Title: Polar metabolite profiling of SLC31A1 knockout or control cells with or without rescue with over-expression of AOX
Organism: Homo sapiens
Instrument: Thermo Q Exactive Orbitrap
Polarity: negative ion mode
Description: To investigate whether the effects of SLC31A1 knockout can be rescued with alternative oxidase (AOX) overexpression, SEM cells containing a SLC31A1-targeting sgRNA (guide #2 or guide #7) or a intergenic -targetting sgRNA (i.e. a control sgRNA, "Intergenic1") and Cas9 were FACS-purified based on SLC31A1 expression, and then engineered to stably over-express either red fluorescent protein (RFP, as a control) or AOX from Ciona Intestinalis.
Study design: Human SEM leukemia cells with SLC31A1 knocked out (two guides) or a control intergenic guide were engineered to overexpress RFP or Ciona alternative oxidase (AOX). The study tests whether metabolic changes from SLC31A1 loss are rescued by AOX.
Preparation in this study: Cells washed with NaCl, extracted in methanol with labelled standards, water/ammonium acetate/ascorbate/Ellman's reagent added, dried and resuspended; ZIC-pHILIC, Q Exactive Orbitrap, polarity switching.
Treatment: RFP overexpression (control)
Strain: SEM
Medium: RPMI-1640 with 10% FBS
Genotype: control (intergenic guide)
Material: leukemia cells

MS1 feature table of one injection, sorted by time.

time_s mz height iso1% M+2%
9 91.022 3.7e5 - -
16 80.965 4.5e5 - -
16 129.020 4.1e5 - -
26 91.022 3.7e5 - -
30 91.022 4.2e5 - -
32 145.014 3.4e5 - -
36 129.020 4.2e5 - -
36 128.035 4.0e5 - -
45 91.022 3.9e5 - -
46 145.015 3.1e5 - -
47 129.020 4.2e5 - -
57 129.020 3.9e5 - -
68 129.020 3.9e5 - -
87 819.524 2.6e5 53 -
87 865.511 2.4e5 48 -
87 867.525 1.5e5 45 -
87 821.538 1.2e5 - -
87 869.538 7.6e4 57 -
88 332.175 1.3e5 - -
89 747.522 4.7e5 - -
89 773.541 1.4e5 - -
89 775.555 1.4e5 - -
90 654.306 1.7e6 32 -
90 484.306 5.4e5 23 -
90 626.275 2.6e5 30 -
90 534.303 1.3e5 34 -
90 473.283 7.7e4 - -
90 325.185 1.7e6 - -
90 788.552 1.5e6 48 -
90 311.169 1.4e6 20 -
90 883.542 9.3e5 49 -
90 339.201 5.7e5 16 -
90 836.552 5.4e5 44 -
90 834.534 5.1e5 65 -
90 760.520 5.0e5 39 -
90 786.536 4.9e5 - -
90 861.558 4.6e5 37 -
90 810.536 4.6e5 47 -
90 838.568 3.4e5 38 -
90 812.550 3.1e5 50 -
90 265.148 2.9e5 - -
90 857.526 2.7e5 - -
90 863.572 2.7e5 - -
90 945.363 2.2e5 - -
90 98.398 1.7e5 - -
90 911.572 1.6e5 - -
90 909.556 1.4e5 61 -
90 282.281 1.4e5 - -
90 774.545 1.3e5 - -
90 913.586 1.2e5 - -
90 298.943 1.1e5 - -
90 456.275 7.4e4 - -
92 766.547 9.0e5 - -
92 297.154 6.2e5 22 -
92 764.531 6.0e5 56 -
92 312.291 5.6e5 24 -
92 750.552 4.5e5 - -
92 748.534 4.4e5 54 -
92 326.188 3.6e5 - -
92 723.522 3.0e5 - -
92 790.554 2.7e5 44 -
92 328.287 2.4e5 - -
92 787.539 1.9e5 - -
92 768.556 1.6e5 - -
92 864.576 1.6e5 - -
92 434.310 1.5e5 - -
92 858.530 1.3e5 - -
92 393.770 1.2e5 - -
92 878.978 1.1e5 - -
92 668.285 8.4e4 - -
92 814.564 8.1e4 - -
92 776.562 8.1e4 - -
93 485.992 2.6e5 - -
93 506.979 1.4e5 - -
93 341.061 9.8e4 - -
93 261.996 7.7e4 - -
93 155.000 1.8e6 - -
93 454.969 1.7e6 - -
93 349.009 1.6e6 18 -
93 364.988 1.6e6 - -
93 276.988 9.1e5 - -
93 281.249 8.3e5 19 -
93 284.260 7.4e5 13 -
93 722.518 6.1e5 - -
93 391.025 4.7e5 - -
93 767.550 4.6e5 - -
93 227.202 4.1e5 - -
93 259.985 4.0e5 - -
93 742.544 3.5e5 - -
93 269.249 3.5e5 21 -
93 244.009 2.8e5 - -
93 179.018 2.6e5 - -
93 241.218 2.4e5 - -
93 366.983 1.9e5 - -
93 257.990 1.8e5 - -
93 896.609 1.7e5 - -
93 746.517 1.7e5 - -
93 738.513 1.6e5 - -
93 363.979 1.5e5 - -
93 230.995 1.4e5 - -
